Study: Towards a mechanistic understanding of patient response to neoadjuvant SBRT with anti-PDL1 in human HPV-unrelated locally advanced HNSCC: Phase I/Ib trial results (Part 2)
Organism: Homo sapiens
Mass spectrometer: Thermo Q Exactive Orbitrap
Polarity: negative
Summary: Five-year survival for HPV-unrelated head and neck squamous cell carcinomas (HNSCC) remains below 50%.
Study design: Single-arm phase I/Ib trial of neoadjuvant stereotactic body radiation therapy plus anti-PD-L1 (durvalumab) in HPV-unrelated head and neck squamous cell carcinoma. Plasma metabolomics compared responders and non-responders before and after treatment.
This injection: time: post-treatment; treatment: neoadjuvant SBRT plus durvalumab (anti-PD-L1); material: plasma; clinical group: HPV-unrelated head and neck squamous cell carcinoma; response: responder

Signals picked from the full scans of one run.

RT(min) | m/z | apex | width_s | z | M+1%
0.89 | 405.028 | 2.0e4 | 7 | - | -
0.89 | 209.079 | 1.7e4 | 7 | - | -
0.89 | 107.995 | 1.0e4 | 9 | - | -
0.89 | 66.008 | 4.3e4 | 13 | - | -
0.89 | 98.011 | 9.2e3 | 6 | - | -
0.90 | 104.034 | 1.9e4 | 15 | - | -
0.90 | 714.685 | 1.8e4 | 4 | - | -
0.90 | 248.934 | 1.8e4 | 13 | - | -
0.90 | 256.236 | 1.3e4 | 7 | - | -
0.90 | 310.978 | 1.1e4 | 5 | - | -
0.91 | 188.038 | 1.5e5 | 7 | - | -
0.91 | 656.726 | 7.5e4 | 6 | 1 | 16
0.91 | 826.771 | 7.3e4 | 8 | 1 | 17
0.91 | 692.703 | 7.1e4 | 6 | - | -
0.91 | 674.737 | 7.0e4 | 5 | - | -
0.91 | 716.747 | 6.2e4 | 4 | - | -
0.91 | 462.842 | 5.6e4 | 11 | - | -
0.91 | 718.729 | 5.3e4 | 6 | - | -
0.91 | 472.886 | 5.0e4 | 5 | - | -
0.91 | 166.896 | 5.0e4 | 10 | - | -
0.91 | 740.709 | 4.2e4 | 4 | - | -
0.91 | 732.722 | 4.2e4 | 8 | - | -
0.91 | 159.893 | 4.0e4 | 52 | - | -
0.91 | 650.713 | 3.8e4 | 8 | - | -
0.91 | 695.769 | 3.6e4 | 9 | - | -
0.91 | 838.844 | 3.4e4 | 6 | - | -
0.91 | 724.713 | 3.4e4 | 5 | - | -
0.91 | 90.970 | 3.2e4 | 10 | - | -
0.91 | 764.733 | 2.9e4 | 5 | - | -
0.91 | 234.024 | 2.8e4 | 6 | - | -
0.91 | 694.701 | 2.7e4 | 4 | - | -
0.91 | 770.719 | 2.6e4 | 4 | - | -
0.91 | 159.065 | 2.5e4 | 6 | - | -
0.91 | 202.949 | 2.4e4 | 17 | - | -
0.91 | 185.081 | 2.1e4 | 6 | - | -
0.91 | 184.863 | 2.1e4 | 10 | - | -
0.91 | 765.839 | 1.8e4 | 2 | - | -
0.91 | 754.703 | 1.8e4 | 4 | - | -
0.91 | 780.727 | 1.7e4 | 5 | - | -
0.91 | 98.954 | 1.5e4 | 12 | - | -
0.91 | 738.729 | 1.5e4 | 3 | - | -
0.91 | 210.887 | 1.2e4 | 9 | - | -
0.91 | 147.066 | 1.2e4 | 7 | - | -
0.91 | 200.836 | 1.1e4 | 6 | - | -
0.91 | 118.931 | 9.9e3 | 7 | - | -
0.91 | 111.044 | 9.9e3 | 17 | - | -
0.91 | 138.018 | 8.5e3 | 2 | - | -
0.92 | 145.086 | 1.2e4 | 9 | - | -
0.92 | 155.107 | 7.8e3 | 6 | - | -
0.94 | 76.968 | 1.5e4 | 13 | - | -
0.94 | 734.697 | 1.2e4 | 5 | - | -
0.94 | 693.705 | 6.6e3 | 4 | - | -
0.95 | 233.032 | 4.8e4 | 7 | - | -
0.95 | 164.894 | 2.7e4 | 50 | - | -
0.95 | 189.041 | 1.6e4 | 6 | - | -
0.95 | 136.931 | 1.4e4 | 6 | - | -
0.95 | 359.941 | 1.3e4 | 4 | - | -
0.95 | 673.721 | 1.2e4 | 6 | - | -
0.95 | 130.050 | 1.1e4 | 5 | - | -
0.95 | 98.043 | 9.2e3 | 8 | - | -
0.95 | 108.055 | 8.5e3 | 4 | - | -
0.95 | 668.720 | 8.4e3 | 4 | - | -
0.95 | 369.155 | 8.2e3 | 3 | - | -
0.95 | 135.044 | 1.4e4 | 11 | - | -
0.95 | 149.034 | 8.0e3 | 6 | - | -
0.96 | 845.797 | 1.5e4 | 5 | - | -
0.96 | 83.000 | 1.4e4 | 55 | - | -
0.96 | 230.997 | 1.0e4 | 6 | - | -
0.97 | 187.006 | 2.5e4 | 8 | - | -
0.97 | 237.076 | 2.1e4 | 7 | - | -
0.97 | 752.680 | 1.4e4 | 9 | - | -
0.97 | 93.027 | 1.0e4 | 3 | - | -
0.97 | 194.905 | 9.3e3 | 6 | - | -
0.97 | 189.974 | 7.5e3 | 4 | - | -
0.97 | 192.964 | 7.1e3 | 4 | - | -
0.97 | 140.071 | 3.4e4 | 7 | - | -
0.97 | 686.691 | 1.3e4 | 9 | - | -
0.98 | 126.864 | 3.0e4 | 5 | - | -
1.00 | 94.003 | 2.7e4 | 29 | - | -
1.00 | 153.066 | 9.9e3 | 7 | - | -
1.00 | 570.848 | 9.6e3 | 1 | - | -
1.00 | 159.102 | 9.0e3 | 2 | - | -
1.01 | 124.014 | 5.0e4 | 5 | - | -
1.01 | 120.019 | 3.8e4 | 46 | - | -
1.01 | 109.003 | 2.6e4 | 54 | - | -
1.01 | 96.019 | 2.1e4 | 8 | - | -
1.01 | 107.011 | 1.5e4 | 10 | - | -
1.01 | 121.998 | 1.4e4 | 13 | - | -
1.01 | 213.185 | 6.9e3 | 5 | - | -
1.01 | 65.013 | 1.3e5 | 3 | 1 | 7
1.01 | 636.759 | 2.7e4 | 8 | - | -
1.01 | 711.740 | 1.5e4 | 8 | - | -
1.01 | 476.836 | 8.8e3 | 1 | - | -
1.02 | 84.008 | 9.4e4 | 54 | - | -
1.02 | 105.018 | 1.5e4 | 23 | - | -
1.02 | 210.900 | 1.1e4 | 11 | - | -
1.02 | 264.836 | 9.4e3 | 8 | - | -
1.02 | 94.040 | 6.3e3 | 3 | - | -
1.02 | 740.675 | 9.5e4 | 4 | - | -
1.02 | 194.891 | 7.6e4 | 9 | - | -
1.02 | 712.688 | 4.9e4 | 7 | 1 | 31
1.02 | 267.073 | 3.1e4 | 3 | - | -
1.02 | 270.812 | 2.8e4 | 51 | - | -
1.02 | 501.853 | 2.1e4 | 2 | - | -
1.02 | 349.916 | 2.0e4 | 3 | - | -
1.02 | 346.953 | 1.9e4 | 4 | - | -
1.02 | 373.941 | 1.7e4 | 3 | - | -
1.02 | 112.014 | 1.6e4 | 44 | - | -
1.02 | 374.948 | 1.5e4 | 2 | - | -
1.02 | 84.021 | 1.4e4 | 51 | - | -
1.02 | 373.818 | 1.3e4 | 3 | - | -
1.02 | 468.855 | 1.3e4 | 3 | - | -
1.02 | 459.818 | 1.2e4 | 4 | - | -
1.02 | 455.809 | 9.9e3 | 3 | - | -
1.02 | 194.056 | 8.2e3 | 3 | - | -
1.02 | 628.756 | 8.1e3 | 2 | - | -
1.02 | 199.133 | 8.0e3 | 4 | - | -
1.02 | 199.097 | 7.3e3 | 5 | - | -
1.03 | 694.766 | 1.9e5 | 10 | - | -
1.03 | 502.861 | 1.8e5 | 3 | 1 | 12
1.03 | 710.738 | 1.2e5 | 9 | - | -
1.03 | 474.865 | 9.3e4 | 4 | 1 | 22
1.03 | 648.739 | 6.7e4 | 7 | - | -
1.03 | 518.855 | 6.2e4 | 4 | - | -
1.03 | 456.855 | 5.5e4 | 4 | - | -
1.03 | 358.953 | 5.0e4 | 4 | - | -
1.03 | 481.886 | 4.9e4 | 3 | 1 | 18
1.03 | 756.736 | 3.3e4 | 3 | - | -
1.03 | 708.750 | 2.5e4 | 4 | - | -
1.03 | 860.708 | 1.7e4 | 8 | 1 | 63
1.03 | 236.971 | 1.6e4 | 45 | - | -
1.03 | 792.825 | 1.6e4 | 3 | - | -
1.03 | 330.959 | 1.6e4 | 3 | - | -
1.03 | 283.264 | 1.5e4 | 8 | - | -
1.03 | 760.692 | 1.2e4 | 5 | - | -
1.03 | 218.959 | 8.4e3 | 5 | - | -
1.03 | 125.059 | 7.6e3 | 7 | - | -
1.04 | 253.809 | 1.7e5 | 20 | - | -
1.04 | 400.865 | 1.6e5 | 4 | 1 | 9
1.04 | 730.699 | 8.0e4 | 4 | 1 | 15
1.04 | 742.721 | 6.2e4 | 4 | - | -
1.04 | 295.807 | 5.0e4 | 36 | - | -
1.04 | 726.743 | 4.4e4 | 3 | - | -
1.04 | 748.737 | 3.8e4 | 11 | - | -
1.04 | 740.758 | 3.7e4 | 3 | - | -
1.04 | 590.753 | 3.3e4 | 10 | - | -
1.04 | 100.932 | 3.1e4 | 3 | - | -
1.04 | 415.828 | 2.9e4 | 4 | - | -
1.04 | 261.942 | 2.7e4 | 10 | - | -
1.04 | 650.738 | 2.7e4 | 2 | - | -
1.04 | 314.964 | 2.4e4 | 4 | - | -
1.04 | 475.813 | 2.0e4 | 2 | - | -
1.04 | 675.757 | 2.0e4 | 4 | - | -
1.04 | 804.789 | 1.9e4 | 4 | - | -
1.04 | 158.955 | 1.8e4 | 6 | - | -
1.04 | 761.691 | 1.6e4 | 3 | - | -
1.04 | 704.773 | 1.6e4 | 6 | - | -
1.04 | 774.708 | 1.5e4 | 4 | 1 | 76
1.04 | 310.775 | 1.5e4 | 8 | - | -
1.04 | 130.050 | 1.5e4 | 6 | - | -
1.04 | 554.853 | 1.4e4 | 5 | - | -
1.04 | 764.701 | 1.3e4 | 9 | - | -
1.04 | 216.900 | 1.2e4 | 4 | - | -
1.04 | 754.773 | 1.2e4 | 2 | - | -
1.04 | 702.760 | 1.1e4 | 3 | - | -
1.04 | 500.845 | 1.1e4 | 3 | - | -
1.04 | 770.752 | 1.1e4 | 5 | - | -
1.04 | 210.926 | 8.1e3 | 4 | - | -
1.04 | 205.072 | 7.4e3 | 5 | - | -
1.04 | 232.975 | 7.2e3 | 4 | - | -
1.04 | 164.037 | 2.7e4 | 8 | - | -
1.04 | 288.778 | 1.7e4 | 15 | - | -
1.04 | 146.045 | 1.3e4 | 2 | - | -
1.04 | 718.727 | 9.2e3 | 2 | - | -
1.04 | 712.740 | 8.8e3 | 3 | - | -
1.05 | 231.937 | 2.4e4 | 4 | - | -
1.05 | 115.002 | 1.4e4 | 4 | - | -
1.05 | 168.998 | 1.3e4 | 9 | - | -
1.05 | 204.944 | 1.3e4 | 27 | - | -
1.05 | 153.066 | 9.9e3 | 8 | - | -
1.05 | 125.054 | 7.8e3 | 15 | - | -
1.06 | 134.971 | 1.3e4 | 3 | - | -
1.06 | 165.055 | 5.7e3 | 4 | - | -
1.06 | 159.030 | 1.1e4 | 23 | - | -
1.06 | 315.924 | 8.3e3 | 19 | - | -
1.07 | 218.949 | 2.5e4 | 6 | - | -
1.07 | 226.965 | 1.8e4 | 9 | - | -
1.07 | 248.978 | 1.5e4 | 14 | - | -
1.07 | 115.002 | 1.5e4 | 6 | - | -
1.07 | 158.035 | 5.3e3 | 9 | - | -
1.08 | 91.029 | 2.1e5 | 10 | - | -
1.08 | 187.009 | 2.0e5 | 8 | - | -
1.08 | 196.842 | 1.1e5 | 41 | - | -
1.08 | 102.987 | 2.5e4 | 7 | - | -
1.08 | 134.972 | 2.2e4 | 3 | - | -
1.08 | 148.949 | 1.9e4 | 13 | - | -
1.08 | 164.956 | 1.9e4 | 7 | - | -
1.08 | 74.960 | 1.6e4 | 8 | - | -
1.08 | 234.983 | 1.4e4 | 7 | - | -
1.08 | 190.954 | 1.2e4 | 7 | - | -
